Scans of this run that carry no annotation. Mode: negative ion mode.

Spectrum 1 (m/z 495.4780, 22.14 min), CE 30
495.4786 26
333.0589 16
302.8251 29
211.0181 36
211.0018 100
210.9861 35
210.9714 21
178.8030 19
114.8376 17
103.8747 15
100.1019 15
75.8953 19
74.8756 17

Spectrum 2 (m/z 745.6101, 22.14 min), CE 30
640.8041 72
513.9345 69
497.9069 64
424.2275 76
302.8367 100
302.8209 74
204.7905 66
195.0243 65
99.1173 58

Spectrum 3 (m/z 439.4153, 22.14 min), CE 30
439.4154 100
420.9956 45
395.3895 65
351.0848 39
302.8340 67
284.2319 39
282.9035 39
245.2711 38
240.0324 38
233.8097 39
121.0990 36
59.0127 48

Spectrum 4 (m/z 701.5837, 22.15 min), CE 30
519.1566 83
302.8362 100
289.3609 81
152.9865 82
131.0747 71
120.0720 94

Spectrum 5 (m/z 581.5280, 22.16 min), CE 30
302.8349 46
215.0131 100
215.0026 65
162.0095 41
143.9084 54
118.0013 41
85.9814 53
50.0110 36

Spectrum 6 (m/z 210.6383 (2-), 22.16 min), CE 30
309.1850 53
302.8353 100
295.5814 58
291.7162 51
213.6987 45
178.0876 54
167.5684 48
167.1068 57
152.7925 65
132.5660 53
117.9380 44
112.9843 82
94.4050 51
80.4693 46
79.2993 49
70.7023 44
61.9926 56
61.9085 49
61.6860 44
55.1521 52
50.4411 44
50.1742 46

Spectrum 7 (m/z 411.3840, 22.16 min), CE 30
411.3843 100
302.8395 84
255.0477 58
222.8400 64
184.8736 66
133.1016 60

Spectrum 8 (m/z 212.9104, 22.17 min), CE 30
212.9101 33
168.9886 100
168.8943 3
164.1536 3
118.9231 47
112.9846 7
82.0129 4
64.9065 3

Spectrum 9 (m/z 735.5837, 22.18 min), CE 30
302.8287 100
246.0203 60
230.1225 45
153.9414 53
151.0703 47
87.0574 47

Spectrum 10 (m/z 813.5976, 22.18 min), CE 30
806.2668 21
590.8373 25
584.1399 22
331.2190 22
302.8259 43
253.1427 20
224.1169 20
197.8723 19
182.1022 17
171.2007 22
112.9845 100
94.9256 20
80.9162 22
68.9944 30
64.9984 19
64.8941 20
61.9495 20

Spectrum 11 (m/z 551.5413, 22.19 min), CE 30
436.0607 74
304.2937 100
302.8282 87
137.1794 59
127.8635 61
70.0463 70
53.9375 60
52.0773 69

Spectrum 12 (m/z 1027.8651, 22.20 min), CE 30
986.8355 44
893.3657 39
843.2048 45
659.5608 52
521.0123 44
402.9723 38
385.1267 48
344.4013 44
302.8297 100
273.9470 41
269.0700 36
244.7518 48
223.0581 45
121.9648 47
71.9422 35

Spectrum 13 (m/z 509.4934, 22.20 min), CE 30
509.4924 40
302.8259 100
223.0152 28
210.9267 65
206.9656 29
126.9917 26
59.0126 47
57.9022 25

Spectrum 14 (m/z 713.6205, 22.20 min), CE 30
551.6681 93
302.8354 100
250.1981 93
167.1384 87
129.0988 75
83.0400 77
80.0315 84
55.0129 100

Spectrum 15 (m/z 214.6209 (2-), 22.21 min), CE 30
216.7822 86
120.9216 86
114.4606 85
97.1103 78
80.0657 79
64.9052 100
63.3040 77
53.8307 90
50.2842 79

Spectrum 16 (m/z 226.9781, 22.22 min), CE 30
210.8715 2
210.8609 10
210.8498 3
210.8454 2
200.8885 1
158.9746 1
112.9845 100
68.9946 19

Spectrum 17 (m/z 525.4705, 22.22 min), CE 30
509.4375 64
344.3136 44
302.8351 68
278.2743 46
272.7059 46
210.8430 100
136.1117 52

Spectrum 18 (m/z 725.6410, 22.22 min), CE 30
616.6149 63
515.5950 65
308.0119 60
307.9752 72
302.8380 100
302.8215 77
241.0173 62
155.1098 55
146.9357 65
74.9216 55
58.9117 55
58.9100 57

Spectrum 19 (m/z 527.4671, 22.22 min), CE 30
527.4687 79
506.8718 18
378.7376 16
302.8199 33
212.0424 100
212.0312 25
210.8372 49
93.0167 26
53.0599 14

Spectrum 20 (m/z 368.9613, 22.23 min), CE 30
304.6913 48
302.8381 49
287.3525 56
232.9863 100
212.0440 46
212.0154 46
138.9992 72
112.9845 61
101.0211 46

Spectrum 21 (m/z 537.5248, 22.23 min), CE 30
537.5265 70
417.4733 39
377.8596 40
302.8251 100
269.2142 39
238.1255 39
210.8105 63
210.7859 69
174.0947 35
106.1411 36
62.0229 41

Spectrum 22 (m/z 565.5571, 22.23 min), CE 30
379.8846 62
318.3857 67
302.8314 100
179.9875 55
143.0505 54
133.1056 51

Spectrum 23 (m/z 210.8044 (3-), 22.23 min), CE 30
590.0852 49
517.0447 47
401.9781 46
313.1759 39
302.8430 66
302.8255 81
218.6812 40
167.1068 50
166.4390 44
129.5828 48
124.2341 39
121.2240 42
112.9844 100
92.9156 38
92.0585 42
89.8537 42
73.4725 43
71.5882 45
65.5742 41

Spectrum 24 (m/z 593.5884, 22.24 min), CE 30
424.3699 71
302.8317 100
245.2487 62
214.1941 74
181.1629 67

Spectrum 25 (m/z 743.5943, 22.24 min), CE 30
731.0490 13
410.2617 14
344.0356 13
302.8268 41
262.1670 14
224.8726 14
211.0893 40
211.0778 100
211.0679 15
139.0468 14
132.9952 13
130.9442 13
109.1409 12
100.1018 11

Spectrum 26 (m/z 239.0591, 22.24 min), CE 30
223.0280 100
214.1976 14
206.9420 24
195.1385 35
164.8947 23
163.8870 12
102.9557 16
58.9515 11

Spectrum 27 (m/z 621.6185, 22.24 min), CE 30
547.6481 56
524.2588 73
514.3098 50
447.8477 60
377.9839 52
302.8221 100
246.1617 52
132.0884 44
107.9644 49
62.0270 50

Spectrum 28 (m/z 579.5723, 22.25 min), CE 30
579.5707 68
547.5367 46
523.1426 49
481.1585 49
456.9225 48
351.0213 44
302.8352 100
188.1137 43
93.0947 41
91.9254 42
51.9112 39

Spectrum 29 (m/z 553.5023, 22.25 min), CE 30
537.4719 37
302.8307 72
225.6172 30
217.4908 36
214.6665 96
214.6555 73
210.7435 100
210.7213 55
206.5146 31
194.5819 32
186.6986 35
143.7785 37
115.3226 35
94.6837 36
62.1106 38
52.5712 33
50.7584 30

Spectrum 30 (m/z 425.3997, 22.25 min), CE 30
425.4004 62
398.3445 29
302.8485 32
302.8306 100
243.1814 29
232.1220 25
213.9953 26
208.0604 29
205.0702 31
148.8651 29
73.0041 26
62.0508 42
59.0127 38
55.0776 25
50.0393 27

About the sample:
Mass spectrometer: Thermo Q Exactive HF-X Orbitrap
This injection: run type: pooled QC; method: data-dependent MS2, negative mode; material: Hep3B Cells; chromatography: Reversed phase; Thermo Accucore C30 (150 x 2.1mm,2.6um)
Project: Hep3B PNPLA3 wild type and PNPLA3(I148M) lipidomics
Repository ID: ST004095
